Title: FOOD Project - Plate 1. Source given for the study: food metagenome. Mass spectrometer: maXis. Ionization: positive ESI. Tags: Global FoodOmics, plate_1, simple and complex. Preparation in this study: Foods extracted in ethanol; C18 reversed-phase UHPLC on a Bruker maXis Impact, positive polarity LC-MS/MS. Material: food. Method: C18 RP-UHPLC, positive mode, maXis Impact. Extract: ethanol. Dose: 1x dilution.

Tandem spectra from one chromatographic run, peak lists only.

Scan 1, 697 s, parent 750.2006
strong (>30%): 750.2023
medium (5-30%): 747.7745
weak (<5%): 475.3232 748.0160 701.8391 747.5074 496.8499 409.2779 737.5224 679.4802 707.7418 496.3447 233.1810 389.2631 417.2796 504.3391 446.3010 747.0308 467.3242 453.3083 447.3047 729.7513 438.3030 505.3479 525.3722 157.1284 748.2792 702.1656 719.0015 730.0051 342.2271 701.4998 350.2276 460.3185 533.3640 695.4780

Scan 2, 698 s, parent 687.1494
strong (>30%): 687.1498
medium (5-30%): 685.4623 438.2952 467.3171 679.4706
weak (<5%): 447.2997 684.8582 409.2746 505.3427 380.2539 389.2566 621.4312 186.1274 685.0613 685.2565 563.3843 175.1365 496.3386 117.0927 525.3594 409.7746 313.2025 157.1075 467.8184 680.4744 684.6589 496.8361 583.4014 622.4305 438.7926 371.2457 380.7591 525.8616 351.2303 497.3395

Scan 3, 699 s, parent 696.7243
strong (>30%): 696.7237
medium (5-30%): 693.4778 117.0931 447.2967 563.3772 438.2971 489.3302 679.4663 175.1346 431.2851 693.8700 621.4252 491.3272 380.2491 433.2810 518.3524 489.8371 693.6638 460.3086 665.4461 693.2241 99.0815 607.4037 467.3202 505.3360 389.2548 351.2304 548.3664
weak (<5%): 409.2692 549.3659 496.3405 409.7780 371.2479 439.2945 410.2669

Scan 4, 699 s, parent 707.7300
strong (>30%): 707.7308
medium (5-30%): 687.1515 686.8149 687.4818 705.4776 133.0898
weak (<5%): 490.3233 447.2940 475.3145 381.2476 577.3884 696.4789 166.0933 483.3171 526.3450 533.3507 687.8165 418.2630 117.0929 704.2297 705.6770 621.4155 393.2140 497.3273 144.0812 704.7198 681.4510 519.3370 705.8257 614.4114 584.8922 175.1336 541.3578 704.4879

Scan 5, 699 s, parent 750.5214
strong (>30%): 750.5240
medium (5-30%): 748.0093
weak (<5%): 747.7634 747.5150 505.3421 496.3405 748.2620 446.2975 117.0920 438.2923 475.3125 504.3317 447.3011 748.5125 679.4686 417.2649 409.2727 388.2546 737.5074 621.4254 701.4911 563.3839 695.4724 525.3586 533.3577 446.7906 463.2982 562.3784 99.0827 747.0175 175.1357 389.2566 431.2843 701.8308 521.3401 233.1762

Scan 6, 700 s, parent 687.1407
strong (>30%): 687.1409
medium (5-30%): 685.4559
weak (<5%): 679.4614 447.2932 438.2887 467.3098 505.3334 409.2670 380.2486 621.4196 389.2512 525.3521 563.3758 554.3746 117.0907 496.3351 680.4586 467.8167 684.8547 175.1331 438.7925 685.0479 409.7685 496.8311 186.1252 313.2008 371.2392 448.2987 351.2272 685.2451 525.8492 684.6538

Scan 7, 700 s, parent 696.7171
strong (>30%): 696.7136
medium (5-30%): 447.2944 460.3024 402.2603 175.1327 489.3218 518.3511 693.4603 467.3074 505.3318 621.4147 549.3615 438.2875 679.4554 504.3215 117.0905
weak (<5%): 431.2794 563.3653 144.0779 496.3280 409.2661 99.0804 665.4374 468.3044 133.0870 547.3590 81.0315 525.3491 233.1784 431.7824 467.8181 476.2967 491.3144

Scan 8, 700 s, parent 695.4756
strong (>30%): 447.2909 489.3171 505.3318 389.2513 693.4619 467.3076 491.3179 117.0910 621.4077 409.2744 563.3744 402.2620 380.2467 679.4556 665.4431 693.6524 460.3011 433.2749 438.2877 607.3984 692.4676 431.2889 635.4178 373.2353 693.8571 166.0923 467.8106 692.9669 548.8564 549.3574 692.7961

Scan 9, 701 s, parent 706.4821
strong (>30%): 687.1384 686.8040 702.8175 703.1550
medium (5-30%): 687.4692 686.2048 686.4566 687.8091 702.4782 703.4879 685.7026 117.0901 685.9434 475.3052 177.1129 525.3568 704.2133 409.2737 533.3506 702.9850 438.2872 540.3639 490.3082 186.1263 395.7512 389.2530 133.0834 447.2863 505.3323 704.4854 188.1106 483.3026 562.3708

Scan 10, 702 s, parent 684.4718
strong (>30%): 447.2912 679.4657 409.2686 621.4167 389.2517 496.3326 380.2479 438.2869 563.3785 117.0913 467.3126 525.3531 505.3358 496.8381 438.7874 175.1348 525.8550 331.2110 554.3737 682.2034 409.7697 622.4240 186.1245 467.8159 682.4578 351.2287 371.2431 554.8743 448.2983

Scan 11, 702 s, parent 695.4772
strong (>30%): 117.0912 447.2859 175.1344 692.4683 621.4204 563.3700 496.3259 489.3209 693.6622 433.2789 409.2666 133.0888 87.0441 431.2812 665.4246 438.2936 679.4565 115.0759 446.2895 389.2525 526.3487 605.4042 505.3391 693.8566 467.3041 393.2133 548.3511 554.8730 497.3191 693.4711 460.2994 460.8057 692.9532 675.2015

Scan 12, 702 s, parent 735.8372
strong (>30%): 735.8394
medium (5-30%): 447.2989
weak (<5%): 687.1346 482.3173 409.2693 718.7237 733.2442 687.4720 679.4658 709.4681 733.4938 511.3422 424.2762 505.3316 453.7998 453.2910 467.3085 583.4039 482.8167 563.3788 733.7537 733.0034 496.3321 554.3706 419.2583 117.0910 380.7534 686.8110 732.7321 718.9772 175.1341 593.3875 651.4415 380.2520 525.8622 438.2857
